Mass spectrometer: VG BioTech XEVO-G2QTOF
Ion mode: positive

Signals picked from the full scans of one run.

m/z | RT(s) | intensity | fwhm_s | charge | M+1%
114.971 | 854 | 1.2e2 | 4 | - | -
136.952 | 855 | 2.7e2 | 3 | - | -
187.957 | 855 | 1.8e2 | 7 | - | -
262.859 | 855 | 1.4e2 | 9 | - | -
169.979 | 855 | 1.2e2 | 10 | - | -
145.956 | 855 | 2.7e2 | 7 | - | -
143.963 | 857 | 2.8e2 | 5 | - | -
145.953 | 858 | 2.0e2 | 8 | - | -
213.925 | 858 | 1.4e2 | 4 | - | -
112.953 | 858 | 1.4e2 | 3 | - | -
161.976 | 858 | 1.4e2 | 4 | - | -
161.940 | 858 | 1.1e2 | 3 | - | -
187.962 | 859 | 2.0e2 | 10 | - | -
161.969 | 859 | 1.6e2 | 6 | - | -
184.984 | 859 | 3.3e2 | 18 | - | -
182.962 | 859 | 2.7e2 | 8 | - | -
258.890 | 860 | 2.0e2 | 2 | - | -
100.933 | 860 | 2.0e2 | 2 | - | -
96.957 | 860 | 1.1e2 | 3 | - | -
276.894 | 860 | 1.1e2 | 3 | - | -
182.988 | 860 | 3.4e2 | 5 | - | -
89.939 | 860 | 1.8e2 | 2 | - | -
263.868 | 860 | 1.3e2 | 6 | - | -
164.951 | 861 | 1.5e2 | 5 | - | -
133.950 | 861 | 1.4e2 | 9 | - | -
140.995 | 861 | 1.2e2 | 8 | - | -
263.863 | 861 | 1.6e2 | 9 | - | -
142.959 | 862 | 3.9e2 | 3 | - | -
140.999 | 862 | 1.4e2 | 4 | - | -
531.803 | 862 | 1.6e2 | 3 | - | -
128.970 | 862 | 1.5e2 | 8 | - | -
303.888 | 862 | 1.4e2 | 3 | - | -
223.060 | 862 | 1.2e2 | 4 | - | -
262.851 | 863 | 1.2e2 | 3 | - | -
195.951 | 864 | 3.2e2 | 7 | - | -
184.958 | 864 | 1.6e2 | 4 | - | -
147.932 | 865 | 1.9e2 | 23 | - | -
145.956 | 865 | 1.9e2 | 5 | - | -
169.978 | 865 | 1.7e2 | 5 | - | -
172.976 | 865 | 1.1e2 | 5 | - | -
89.940 | 866 | 1.3e2 | 8 | - | -
133.947 | 866 | 1.3e2 | 3 | - | -
100.932 | 866 | 1.4e2 | 2 | - | -
303.891 | 866 | 1.1e2 | 5 | - | -
171.987 | 867 | 1.4e2 | 3 | - | -
275.895 | 867 | 1.3e2 | 2 | - | -
169.967 | 867 | 1.2e2 | 2 | - | -
531.805 | 868 | 1.1e2 | 4 | - | -
156.963 | 869 | 1.2e2 | 4 | - | -
185.929 | 869 | 1.2e2 | 7 | - | -
140.996 | 869 | 1.5e2 | 3 | - | -
184.981 | 870 | 1.8e2 | 4 | - | -
133.950 | 870 | 1.8e2 | 4 | - | -
258.886 | 870 | 1.5e2 | 8 | - | -
153.123 | 870 | 1.2e2 | 2 | - | -
142.961 | 870 | 3.6e2 | 3 | - | -
186.981 | 871 | 2.0e2 | 6 | - | -
167.953 | 871 | 1.2e2 | 5 | - | -
131.968 | 872 | 1.4e2 | 3 | - | -
280.871 | 872 | 1.2e2 | 6 | - | -
139.963 | 874 | 3.4e2 | 23 | - | -
96.961 | 874 | 3.0e2 | 11 | - | -
182.961 | 874 | 2.4e2 | 7 | - | -
159.962 | 874 | 3.6e2 | 3 | - | -
145.954 | 874 | 2.3e2 | 6 | 1 | 12
159.978 | 874 | 1.1e2 | 1 | - | -
187.958 | 874 | 1.3e2 | 10 | - | -
182.967 | 875 | 1.8e2 | 3 | - | -
184.984 | 875 | 1.8e2 | 4 | - | -
262.854 | 875 | 1.4e2 | 6 | - | -
100.932 | 876 | 2.0e2 | 2 | - | -
186.982 | 876 | 1.4e2 | 3 | - | -
156.966 | 876 | 2.6e2 | 14 | - | -
136.952 | 877 | 2.7e2 | 6 | - | -
128.970 | 877 | 1.1e2 | 3 | - | -
184.961 | 877 | 1.7e2 | 3 | - | -
154.966 | 878 | 2.0e2 | 5 | - | -
223.945 | 878 | 1.3e2 | 7 | - | -
154.988 | 878 | 1.2e2 | 6 | - | -
142.956 | 878 | 1.8e2 | 4 | - | -
258.885 | 878 | 1.6e2 | 8 | - | -
235.868 | 878 | 1.2e2 | 3 | - | -
184.986 | 879 | 3.4e2 | 7 | - | -
157.998 | 879 | 1.3e2 | 3 | - | -
202.955 | 879 | 1.3e2 | 7 | - | -
223.065 | 880 | 1.3e2 | 4 | - | -
208.945 | 880 | 1.3e2 | 7 | - | -
241.879 | 880 | 1.2e2 | 5 | - | -
263.868 | 880 | 1.3e2 | 3 | - | -
171.995 | 880 | 1.1e2 | 9 | - | -
159.963 | 881 | 3.0e2 | 5 | - | -
171.990 | 881 | 1.4e2 | 7 | - | -
136.956 | 882 | 1.7e2 | 8 | - | -
199.985 | 882 | 1.2e2 | 3 | - | -
133.946 | 882 | 1.1e2 | 8 | - | -
154.991 | 883 | 1.3e2 | 4 | - | -
184.986 | 884 | 3.7e2 | 3 | - | -
153.958 | 884 | 1.7e2 | 3 | - | -
149.937 | 884 | 1.1e2 | 6 | - | -
161.968 | 884 | 2.0e2 | 6 | - | -
164.943 | 885 | 2.1e2 | 5 | - | -
153.126 | 885 | 1.3e2 | 3 | - | -
531.807 | 885 | 1.2e2 | 2 | - | -
169.978 | 886 | 1.8e2 | 4 | - | -
236.939 | 886 | 1.6e2 | 3 | - | -
128.971 | 886 | 1.5e2 | 5 | - | -
148.975 | 887 | 1.6e2 | 6 | - | -
223.061 | 887 | 1.2e2 | 8 | - | -
119.942 | 887 | 1.1e2 | 6 | - | -
107.948 | 887 | 3.4e2 | 2 | - | -
164.948 | 887 | 1.7e2 | 14 | - | -
159.962 | 888 | 2.6e2 | 4 | - | -
89.938 | 888 | 1.9e2 | 5 | - | -
142.967 | 888 | 1.6e2 | 2 | - | -
146.941 | 888 | 1.5e2 | 4 | - | -
114.966 | 889 | 1.3e2 | 3 | - | -
156.964 | 889 | 2.4e2 | 7 | - | -
97.966 | 891 | 3.0e2 | 6 | - | -
131.972 | 891 | 1.3e2 | 7 | - | -
184.982 | 891 | 2.2e2 | 6 | - | -
156.961 | 891 | 1.6e2 | 4 | - | -
154.968 | 891 | 1.8e2 | 6 | - | -
235.869 | 892 | 1.8e2 | 9 | - | -
130.011 | 892 | 1.3e2 | 5 | - | -
146.933 | 893 | 1.9e2 | 7 | - | -
186.981 | 893 | 1.4e2 | 8 | - | -
262.858 | 893 | 1.3e2 | 1 | - | -
223.949 | 893 | 1.2e2 | 3 | - | -
187.953 | 893 | 1.2e2 | 3 | - | -
145.955 | 893 | 2.7e2 | 3 | - | -
167.956 | 893 | 1.1e2 | 8 | - | -
187.961 | 894 | 1.3e2 | 4 | - | -
158.003 | 895 | 2.2e2 | 8 | - | -
171.991 | 895 | 2.0e2 | 4 | - | -
236.936 | 895 | 1.5e2 | 2 | - | -
163.964 | 896 | 1.4e2 | 8 | - | -
145.958 | 896 | 1.5e2 | 4 | - | -
145.952 | 897 | 2.0e2 | 5 | - | -
